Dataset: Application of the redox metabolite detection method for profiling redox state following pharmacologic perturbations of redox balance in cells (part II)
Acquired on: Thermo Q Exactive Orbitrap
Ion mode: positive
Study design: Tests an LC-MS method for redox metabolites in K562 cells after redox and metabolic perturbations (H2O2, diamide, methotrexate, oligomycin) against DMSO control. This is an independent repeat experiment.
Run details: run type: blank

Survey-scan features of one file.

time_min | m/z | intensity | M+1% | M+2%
9.65 | 253.964 | 3.3e4 | - | -
9.65 | 228.122 | 3.1e4 | - | -
9.65 | 297.241 | 3.0e4 | - | -
9.65 | 83.060 | 2.9e4 | - | -
9.65 | 126.055 | 2.8e4 | - | -
9.65 | 224.164 | 2.8e4 | - | -
9.65 | 476.197 | 2.3e4 | - | -
9.65 | 191.110 | 2.3e4 | - | -
9.65 | 380.020 | 2.2e4 | - | -
9.68 | 212.143 | 4.0e4 | - | -
9.68 | 186.145 | 4.0e4 | - | -
9.68 | 482.404 | 4.0e4 | - | -
9.68 | 360.361 | 3.8e4 | - | -
9.68 | 116.107 | 3.7e4 | - | -
9.68 | 225.196 | 3.6e4 | - | -
9.68 | 174.123 | 3.5e4 | - | -
9.68 | 324.216 | 3.4e4 | - | -
9.68 | 160.181 | 3.4e4 | - | -
9.68 | 340.881 | 3.1e4 | - | -
9.68 | 141.138 | 3.1e4 | - | -
9.68 | 217.107 | 2.8e4 | - | -
9.68 | 140.004 | 2.2e4 | - | -
9.72 | 256.175 | 4.2e4 | - | -
9.72 | 223.063 | 3.4e4 | - | -
9.72 | 156.138 | 3.0e4 | - | -
9.72 | 350.325 | 2.7e4 | - | -
9.72 | 246.931 | 2.4e4 | - | -
9.76 | 148.172 | 3.8e4 | - | -
9.76 | 218.955 | 3.6e4 | - | -
9.76 | 262.143 | 3.2e4 | - | -
9.76 | 326.883 | 2.7e4 | - | -
9.76 | 131.085 | 2.3e4 | - | -
9.76 | 356.941 | 2.2e4 | - | -
9.76 | 570.456 | 2.1e4 | - | -
9.79 | 83.014 | 3.9e4 | - | -
9.79 | 212.164 | 3.9e4 | - | -
9.79 | 101.060 | 3.8e4 | - | -
9.79 | 158.081 | 3.1e4 | - | -
9.79 | 180.102 | 3.1e4 | - | -
9.79 | 183.028 | 3.0e4 | - | -
